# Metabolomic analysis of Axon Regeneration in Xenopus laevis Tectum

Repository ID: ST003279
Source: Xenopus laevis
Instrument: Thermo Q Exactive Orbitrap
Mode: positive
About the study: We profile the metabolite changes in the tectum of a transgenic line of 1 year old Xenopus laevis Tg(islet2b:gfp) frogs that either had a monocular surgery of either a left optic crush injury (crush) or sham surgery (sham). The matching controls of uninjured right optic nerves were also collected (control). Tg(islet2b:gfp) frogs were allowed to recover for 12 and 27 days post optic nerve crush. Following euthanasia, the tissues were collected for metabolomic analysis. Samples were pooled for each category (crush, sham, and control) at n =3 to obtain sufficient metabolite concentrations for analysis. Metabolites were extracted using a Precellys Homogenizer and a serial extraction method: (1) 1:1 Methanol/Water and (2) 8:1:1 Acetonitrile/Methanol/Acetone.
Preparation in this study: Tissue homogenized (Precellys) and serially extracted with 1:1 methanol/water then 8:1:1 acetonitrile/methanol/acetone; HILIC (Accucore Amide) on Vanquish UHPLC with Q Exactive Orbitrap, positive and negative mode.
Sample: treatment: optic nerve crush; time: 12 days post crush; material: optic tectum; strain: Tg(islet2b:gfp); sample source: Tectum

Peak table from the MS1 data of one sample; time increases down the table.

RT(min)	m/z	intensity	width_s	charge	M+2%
2.42	272.2576	1.3e6	10	1	-
2.42	664.4616	1.3e6	4	1	-
2.42	69.0454	1.3e6	4	-	-
2.42	121.9745	1.3e6	4	-	-
2.42	553.3127	1.3e6	3	-	-
2.42	111.0919	1.3e6	4	-	-
2.42	654.3964	1.2e6	5	1	16
2.42	303.1410	1.2e6	3	-	-
2.42	196.2057	1.1e6	4	-	-
2.42	133.0760	1.1e6	3	-	-
2.42	488.3571	1.1e6	4	1	-
2.42	319.1148	1.1e6	3	-	-
2.42	144.9821	1.1e6	3	-	-
2.42	342.3364	1.1e6	3	-	-
2.42	180.0587	1.0e6	4	-	-
2.42	195.1225	1.0e6	4	-	-
2.42	212.1489	1.0e6	5	-	-
2.42	641.3653	9.9e5	3	-	-
2.42	283.1747	9.8e5	3	-	-
2.42	153.1385	9.8e5	3	-	-
2.42	155.1444	9.6e5	7	-	-
2.42	698.4229	9.6e5	4	1	26
2.42	522.3183	9.6e5	4	1	30
2.42	745.4180	9.5e5	4	1	-
2.42	416.2844	9.4e5	5	-	-
2.42	270.2788	9.4e5	3	-	-
2.42	708.4878	9.2e5	4	1	-
2.42	587.2736	9.1e5	7	-	-
2.42	342.2116	9.1e5	3	-	-
2.42	130.1590	9.1e5	4	-	-
2.42	685.3911	9.0e5	3	-	-
2.42	270.3151	8.6e5	3	-	-
2.42	631.2999	8.6e5	4	1	-
2.42	81.9884	8.4e5	7	-	-
2.42	312.3618	8.3e5	4	-	-
2.42	326.2164	8.3e5	6	-	-
2.42	407.1669	7.7e5	7	-	-
2.42	296.2944	7.6e5	5	-	-
2.42	233.0784	7.6e5	4	-	-
2.42	182.1901	7.6e5	5	-	-
2.42	386.2376	7.5e5	4	-	-
2.42	675.3258	7.5e5	7	-	-
2.42	493.3126	7.4e5	3	-	-
2.42	198.0975	7.4e5	3	-	-
2.42	302.2839	7.3e5	3	-	-
2.42	537.3391	7.3e5	4	-	-
2.42	451.1931	7.2e5	7	-	-
2.42	402.3723	7.1e5	3	-	-
2.42	313.1981	7.1e5	3	-	-
2.42	276.2683	7.0e5	3	-	-
2.42	132.0032	6.8e5	5	-	-
2.42	314.3049	6.7e5	4	-	-
2.42	390.3357	6.6e5	4	-	-
2.42	340.3930	6.6e5	4	-	-
2.42	371.0916	6.5e5	3	-	-
2.42	312.2890	6.5e5	3	-	-
2.42	97.0764	6.5e5	4	-	-
2.42	127.1230	6.4e5	3	-	-
2.42	134.0962	6.2e5	3	-	-
2.42	114.1279	6.1e5	4	-	-
2.42	430.2639	6.1e5	3	-	-
2.42	509.2866	6.1e5	6	-	-
2.42	101.1077	6.1e5	6	-	-
2.42	527.2736	6.0e5	3	-	-
2.42	358.3464	5.9e5	4	-	-
2.42	331.2088	5.9e5	5	-	-
2.42	340.3207	5.8e5	6	-	-
2.42	285.3276	5.8e5	8	-	-
2.42	444.3310	5.6e5	5	-	-
2.42	742.4483	5.6e5	4	1	-
2.42	313.3209	5.6e5	4	-	-
2.42	146.9802	5.6e5	4	-	-
2.42	240.1799	5.5e5	9	-	-
2.42	421.3163	5.4e5	6	-	-
2.42	347.1669	5.4e5	7	-	-
2.42	308.2424	5.4e5	6	-	-
2.42	150.1276	5.4e5	8	-	-
2.42	729.4169	5.3e5	7	-	-
2.42	474.2902	5.3e5	4	-	-
2.42	460.3104	5.2e5	6	-	-
2.42	742.4680	5.2e5	5	-	-
2.42	581.3649	5.2e5	6	-	-
2.42	752.5133	5.1e5	5	-	-
2.42	338.2604	5.1e5	4	-	-
2.42	251.1850	5.1e5	6	-	-
2.42	556.4408	4.7e5	5	-	-
2.42	543.2476	4.7e5	7	-	-
2.42	539.2456	4.6e5	7	-	-
2.42	162.1272	4.6e5	4	-	-
2.42	299.3054	4.5e5	4	-	-
2.42	512.4149	4.5e5	4	-	-
2.42	571.3002	4.5e5	4	-	-
2.42	478.2919	4.4e5	4	-	-
2.42	285.2896	4.3e5	5	-	-
2.42	258.2786	4.2e5	4	-	-
2.42	158.1538	4.2e5	4	-	-
2.42	272.2942	4.1e5	4	-	-
2.42	271.2740	4.1e5	4	-	-
2.42	468.3882	4.0e5	5	-	-
2.42	504.3364	4.0e5	6	-	-
